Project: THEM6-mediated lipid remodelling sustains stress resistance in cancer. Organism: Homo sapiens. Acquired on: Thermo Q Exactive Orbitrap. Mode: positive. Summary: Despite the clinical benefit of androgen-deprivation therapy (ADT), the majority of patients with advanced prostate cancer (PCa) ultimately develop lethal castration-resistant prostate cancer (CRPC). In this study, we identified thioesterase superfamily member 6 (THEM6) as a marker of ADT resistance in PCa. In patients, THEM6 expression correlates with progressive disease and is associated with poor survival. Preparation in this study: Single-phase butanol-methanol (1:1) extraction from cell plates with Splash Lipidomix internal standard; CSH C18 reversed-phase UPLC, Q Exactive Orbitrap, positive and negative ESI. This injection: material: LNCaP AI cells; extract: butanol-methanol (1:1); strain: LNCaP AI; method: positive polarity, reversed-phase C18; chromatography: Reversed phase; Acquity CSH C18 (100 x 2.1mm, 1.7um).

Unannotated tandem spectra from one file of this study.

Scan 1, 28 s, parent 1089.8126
514.792 730
527.167 677
731.768 695
1082.351 999

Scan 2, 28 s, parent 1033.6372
421.181 588
459.285 850
485.292 794
529.324 641
571.934 558
619.386 616
690.914 681
705.435 745
854.543 999
855.537 766
951.585 697

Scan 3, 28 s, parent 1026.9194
414.270 750
431.132 665
441.270 999
446.218 618
503.320 802
529.318 622
573.346 833
591.354 686
811.501 698
943.585 725
987.602 880
1024.917 813

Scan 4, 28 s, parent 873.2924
415.255 550
459.282 656
485.295 515
520.338 599
614.571 451
679.419 999
723.451 716
759.482 594

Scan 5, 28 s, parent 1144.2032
441.272 999
458.300 548
485.298 515
502.322 556
503.313 585
529.324 813
546.351 545
573.347 567
625.275 569
634.412 575
643.391 409
679.412 523
828.508 497
899.555 685
916.559 500
922.932 517
1022.615 532
1053.152 570
1075.659 717
1119.700 767

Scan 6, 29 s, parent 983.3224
414.270 343
415.259 999
416.258 242
427.238 196
441.269 489
462.247 233
485.298 364
503.314 320
520.328 239
529.324 398
532.917 231
546.348 413
635.387 235
652.412 281
679.424 257
723.445 237
749.449 244
811.506 315
828.518 301
854.538 268
855.537 858
856.544 244
916.552 319
943.591 321
978.613 279

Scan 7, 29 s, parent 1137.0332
410.150 491
432.276 486
441.271 999
458.297 755
485.297 679
661.402 788
810.506 843
898.557 740
987.620 702

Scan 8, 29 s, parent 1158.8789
414.271 509
441.271 976
458.297 999
485.296 684
540.655 462
705.424 567
811.497 889
942.591 892
943.588 573
1092.690 728
1149.732 633

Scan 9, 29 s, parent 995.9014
414.271 648
415.257 494
432.288 416
433.641 371
436.290 393
459.289 544
476.308 515
485.296 999
502.826 405
503.309 484
529.319 490
540.356 523
546.356 471
591.365 439
635.399 593
696.441 512
722.457 627
740.458 462
766.479 560
855.533 574
936.386 523
960.600 955
980.569 480
986.610 731

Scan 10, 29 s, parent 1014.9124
408.438 725
414.271 999
471.209 793
502.328 874
548.258 673
656.385 833
810.514 806
1007.982 942

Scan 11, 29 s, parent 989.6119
414.271 356
415.256 440
441.270 999
458.298 286
459.285 789
485.298 973
502.325 371
503.310 415
529.326 808
573.349 301
590.380 354
591.368 329
617.380 395
679.416 399
723.441 324
793.483 268
810.509 258
811.510 400
828.511 356
855.534 396
872.540 330
898.548 602
899.564 428
916.570 331
942.587 425
986.599 302
987.611 375

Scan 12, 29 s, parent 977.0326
415.257 787
441.270 999
485.293 890
503.315 536
529.322 777
547.342 643
558.750 604
661.408 536
679.419 619
723.433 528
738.447 632
767.467 559
854.530 692
898.559 553
899.562 587
943.590 710
960.602 626

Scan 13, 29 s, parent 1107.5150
409.426 272
412.314 211
415.257 258
441.270 999
459.282 390
485.294 285
487.312 308
508.067 263
529.325 342
573.350 404
617.375 402
634.405 355
635.395 332
740.465 402
766.483 370
767.479 297
778.282 286
784.507 325
785.499 291
811.495 322
916.566 324
943.579 409
960.591 384
987.603 317

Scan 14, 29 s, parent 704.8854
415.256 999
458.999 502
459.280 726
503.311 794
547.333 776
575.204 484
590.373 597
591.361 564
635.381 618
678.432 775
679.419 731

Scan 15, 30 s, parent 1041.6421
439.255 291
441.270 999
483.283 288
485.295 271
529.320 397
573.354 327
590.381 254
615.358 258
617.377 310
635.394 323
661.407 325
678.429 299
723.449 389
740.461 328
766.481 319
767.475 270
854.534 465
898.557 353
942.589 256
986.614 759
1030.626 255
1031.644 352
1041.640 395

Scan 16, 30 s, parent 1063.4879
414.271 999
415.257 364
441.271 839
458.299 350
459.283 356
485.297 502
503.311 289
529.323 347
573.353 394
590.371 407
678.426 335
705.427 532
723.443 290
811.492 415
854.529 382
855.536 310
916.568 419
918.065 287
943.597 344
960.594 447
986.613 353
1004.625 404
1031.636 310
1048.649 322
1049.661 397

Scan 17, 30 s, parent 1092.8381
414.266 244
415.257 319
439.253 258
441.271 999
458.296 343
459.286 287
485.296 411
527.320 243
529.327 308
573.344 357
591.363 276
608.385 291
634.399 283
661.408 334
697.656 247
722.461 390
740.473 280
767.476 307
854.534 455
898.555 305
960.585 290
986.599 377
996.608 281
1004.611 334
1030.634 333
1031.632 265
1048.643 433
1074.658 517

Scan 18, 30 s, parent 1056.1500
414.269 415
415.256 353
441.270 992
459.283 500
485.299 999
529.324 313
547.337 460
573.353 396
590.377 295
591.366 971
634.401 315
679.411 272
704.436 285
723.452 337
749.455 342
766.478 562
828.524 390
854.538 414
855.527 370
898.557 347
899.560 393
942.594 399
960.596 356
961.619 299
986.613 554
987.605 444
1048.642 483

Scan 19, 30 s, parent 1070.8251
414.270 237
415.257 332
441.272 999
458.299 321
459.284 910
483.285 269
485.299 235
529.323 278
573.357 367
590.377 288
617.377 259
662.414 282
678.428 429
749.461 296
766.490 343
767.474 288
793.479 287
854.547 315
855.523 443
899.555 343
942.579 390
943.573 313
986.618 288
987.607 423
1031.626 258
1046.624 244
1048.648 370

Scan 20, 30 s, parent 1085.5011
403.133 212
414.265 414
415.255 312
439.255 298
441.270 999
459.283 336
485.297 373
503.317 259
514.028 325
529.320 290
546.350 371
547.339 393
573.351 256
608.383 341
610.605 257
613.394 270
617.369 411
679.426 266
680.432 281
723.448 310
749.455 320
766.490 413
767.455 309
828.530 295
846.200 290
898.567 407
899.560 370
943.585 409
987.591 393
1048.647 460
1075.674 361

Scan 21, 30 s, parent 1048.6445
415.256 343
441.271 532
443.296 241
458.298 442
485.296 550
499.275 262
502.330 372
529.324 620
546.360 380
635.386 290
679.420 357
767.481 421
810.505 999
880.349 353
886.318 340
898.561 557
899.570 444
942.581 345
943.590 373

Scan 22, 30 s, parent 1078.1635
414.272 351
415.257 422
441.272 651
485.297 658
502.331 318
529.326 365
573.353 512
591.379 367
617.380 436
634.404 359
678.428 354
722.446 377
766.487 514
793.471 326
811.494 368
854.532 999
872.546 385
898.550 454
899.556 541
943.596 350
960.592 398
1004.623 466
1030.642 486
1041.669 318
1048.645 472
1068.320 322
1075.666 534

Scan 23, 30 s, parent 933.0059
414.269 356
415.255 375
432.647 232
441.269 999
459.282 398
485.291 201
503.313 481
562.340 243
564.363 288
573.356 250
591.363 303
598.882 240
635.398 273
723.450 449
767.471 284
811.501 315
828.544 260
855.525 300
899.566 272

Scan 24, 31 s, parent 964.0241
415.256 914
432.279 563
441.270 657
485.299 834
502.322 642
503.311 702
508.967 539
509.060 574
539.455 587
575.356 714
590.379 855
591.360 603
675.379 614
679.414 783
749.469 554
810.507 688
811.507 694
855.529 999
872.559 885
916.569 840

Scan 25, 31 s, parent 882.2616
410.107 613
415.255 844
440.714 658
441.268 999
459.283 835
481.263 567
485.301 815
503.310 900
531.210 645
542.947 572
546.355 750
610.048 642
610.520 746
635.394 997
795.070 653
810.500 759
855.534 897

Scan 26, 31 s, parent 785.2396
415.252 746
441.273 937
459.279 999
503.307 849
547.333 609
592.177 661
612.383 637
635.395 987
636.398 850
696.431 739
697.426 699
717.464 750
723.445 641
767.479 883

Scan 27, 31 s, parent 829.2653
415.257 962
459.282 877
485.294 805
503.306 970
517.432 653
591.366 999
635.392 745
650.258 725
698.232 705

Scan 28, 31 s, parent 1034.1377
414.277 215
415.263 359
441.270 999
459.280 385
485.300 523
502.321 266
529.320 327
546.357 257
547.337 331
573.353 351
590.379 346
591.368 250
615.362 354
617.377 311
635.390 322
705.417 287
723.448 265
766.487 354
828.498 396
870.526 281
916.572 376
987.613 371

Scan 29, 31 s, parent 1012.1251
415.253 419
441.270 999
459.281 377
485.296 306
503.311 278
529.325 388
590.767 280
634.403 316
722.444 329
766.483 838
810.518 313
855.533 452
898.555 367

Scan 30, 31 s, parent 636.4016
415.255 999
416.261 198
441.274 234
459.283 799
474.291 210
485.291 121
502.325 193
503.310 747
520.333 152
547.337 608
573.352 149
591.362 659
608.390 192
619.153 140

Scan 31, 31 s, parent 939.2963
415.258 742
439.253 561
441.270 999
459.288 637
485.295 938
503.303 962
591.365 698
828.521 934
841.553 632
899.557 840
916.568 942

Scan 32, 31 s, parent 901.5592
415.254 566
439.258 720
441.272 999
459.287 764
502.317 563
503.314 684
591.368 538
612.901 581
634.402 862
635.393 833
652.420 821
723.444 678
740.460 589
803.947 722
811.493 978
883.891 853
898.558 850

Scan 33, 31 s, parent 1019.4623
415.257 706
441.269 999
515.822 512
519.330 559
672.865 659
744.211 617
854.526 694
898.564 668
986.616 756

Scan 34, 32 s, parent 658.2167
415.258 656
459.282 973
503.312 999
515.229 614
547.334 816
591.362 948
608.380 645
652.418 733

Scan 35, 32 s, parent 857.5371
441.269 649
459.282 999
485.299 878
486.307 516
503.312 839
528.328 567
589.912 586
591.373 764
678.425 730
767.469 868
784.482 688
855.528 684

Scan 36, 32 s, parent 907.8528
441.275 546
503.309 999
617.376 853
842.020 667
855.523 641

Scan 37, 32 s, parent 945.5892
414.268 487
415.259 630
441.271 815
442.965 552
459.284 996
505.823 505
527.594 487
573.504 515
617.371 545
671.689 545
747.431 605
767.476 999
811.485 663
915.268 709
943.571 615

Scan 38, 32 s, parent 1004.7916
467.574 793
658.722 999
858.476 899
978.127 964

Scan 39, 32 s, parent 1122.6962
437.903 848
547.346 995
628.663 868
683.140 884
691.165 922
867.338 963
942.588 999

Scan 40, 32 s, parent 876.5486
507.327 669
526.384 673
539.952 819
591.356 999
602.570 633
764.013 656
